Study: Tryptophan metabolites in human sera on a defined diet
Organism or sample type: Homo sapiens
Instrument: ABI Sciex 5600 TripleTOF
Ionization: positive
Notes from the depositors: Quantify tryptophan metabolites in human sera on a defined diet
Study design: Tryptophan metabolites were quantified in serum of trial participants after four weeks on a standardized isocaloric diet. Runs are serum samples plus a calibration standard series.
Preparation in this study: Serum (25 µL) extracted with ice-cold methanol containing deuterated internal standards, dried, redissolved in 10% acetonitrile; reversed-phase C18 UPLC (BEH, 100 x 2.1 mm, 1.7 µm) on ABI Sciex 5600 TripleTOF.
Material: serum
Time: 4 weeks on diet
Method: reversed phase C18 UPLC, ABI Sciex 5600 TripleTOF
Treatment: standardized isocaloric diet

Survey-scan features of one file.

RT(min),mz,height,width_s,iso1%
11.04,455.283,5.2e2,18,-
11.04,157.982,2.0e2,32,-
11.04,209.102,1.4e2,9,-
11.04,200.096,1.3e2,32,-
11.04,126.067,9.0e1,28,-
11.04,98.992,7.9e1,14,-
11.08,373.319,6.8e2,21,-
11.08,319.188,5.6e2,14,-
11.08,341.135,3.1e2,39,-
11.08,404.287,1.6e2,18,-
11.08,163.128,1.2e2,23,-
11.08,311.219,8.9e1,23,-
11.08,239.264,8.1e1,21,-
11.12,115.974,7.7e2,32,-
11.12,145.943,6.8e2,37,-
11.12,299.268,6.4e2,14,-
11.12,217.129,6.0e2,41,-
11.12,136.074,5.4e2,9,-
11.12,118.096,4.8e2,37,-
11.12,249.176,4.7e2,14,-
11.12,193.142,4.5e2,12,-
11.12,194.137,4.0e2,28,-
11.12,181.140,3.9e2,7,-
11.12,353.288,3.6e2,30,-
11.12,269.169,3.5e2,9,-
11.12,151.125,3.5e2,14,-
11.12,268.135,3.5e2,14,-
11.12,239.152,3.5e2,9,-
11.12,101.973,2.9e2,14,-
11.12,213.132,2.8e2,9,-
11.12,187.079,2.8e2,30,-
11.12,350.294,2.7e2,14,-
11.12,181.109,2.6e2,23,-
11.12,267.152,2.5e2,28,-
11.12,155.017,2.4e2,9,-
11.12,371.146,2.3e2,44,-
11.12,140.105,2.1e2,18,-
11.12,199.115,2.0e2,32,-
11.12,100.084,1.8e2,39,-
11.12,210.136,1.7e2,21,-
11.12,307.190,1.7e2,60,-
11.12,179.126,1.6e2,7,-
11.12,132.077,1.4e2,46,-
11.12,191.126,1.3e2,14,-
11.12,309.241,1.3e2,18,-
11.12,129.065,1.1e2,28,-
11.12,139.052,8.4e1,21,-
11.12,132.015,8.2e1,18,-
11.16,192.159,3.9e2,7,-
11.16,128.963,3.4e2,71,-
11.16,61.043,2.9e2,94,-
11.16,185.135,2.4e2,18,-
11.16,323.216,2.2e2,18,-
11.16,344.285,1.4e2,18,-
11.16,347.296,1.3e2,21,-
11.16,138.992,1.3e2,44,-
11.16,128.982,9.9e1,14,-
11.16,395.378,8.8e1,34,-
11.16,91.512,7.3e1,25,-
11.19,149.108,3.9e2,14,-
11.19,181.102,2.7e2,16,-
11.19,137.107,1.7e2,18,-
11.19,119.097,1.3e2,32,-
11.23,385.356,2.8e2,18,-
11.23,236.965,2.1e2,48,-
11.23,67.033,2.0e2,21,-
11.23,90.513,1.7e2,34,-
11.23,70.996,1.2e2,97,-
11.23,195.121,1.1e2,18,-
11.23,61.011,1.1e2,53,-
11.23,52.021,1.0e2,18,-
11.23,141.105,7.5e1,30,-
11.27,89.947,5.9e2,44,-
11.27,219.198,5.6e2,37,-
11.27,237.174,4.9e2,14,-
11.27,100.965,4.8e2,37,-
11.27,108.090,4.3e2,30,-
11.27,197.141,3.9e2,9,-
11.27,441.301,3.8e2,18,-
11.27,330.303,3.6e2,37,-
11.27,220.136,3.5e2,57,-
11.27,140.083,3.3e2,34,-
11.27,273.199,3.3e2,9,-
11.27,97.973,3.2e2,34,-
11.27,84.050,3.1e2,11,-
11.27,235.157,3.1e2,21,-
11.27,208.966,2.9e2,34,-
11.27,99.976,2.8e2,28,-
11.27,266.205,2.6e2,9,-
11.27,144.115,2.4e2,14,-
11.27,326.270,2.3e2,14,-
11.27,155.098,2.0e2,21,-
11.27,127.050,1.8e2,23,-
11.27,122.975,1.8e2,37,-
11.27,104.018,1.6e2,30,-
11.27,103.964,1.6e2,16,-
11.27,99.957,1.6e2,23,-
11.27,137.072,9.3e1,14,-
11.31,357.321,8.0e2,14,-
11.31,397.234,7.1e2,9,-
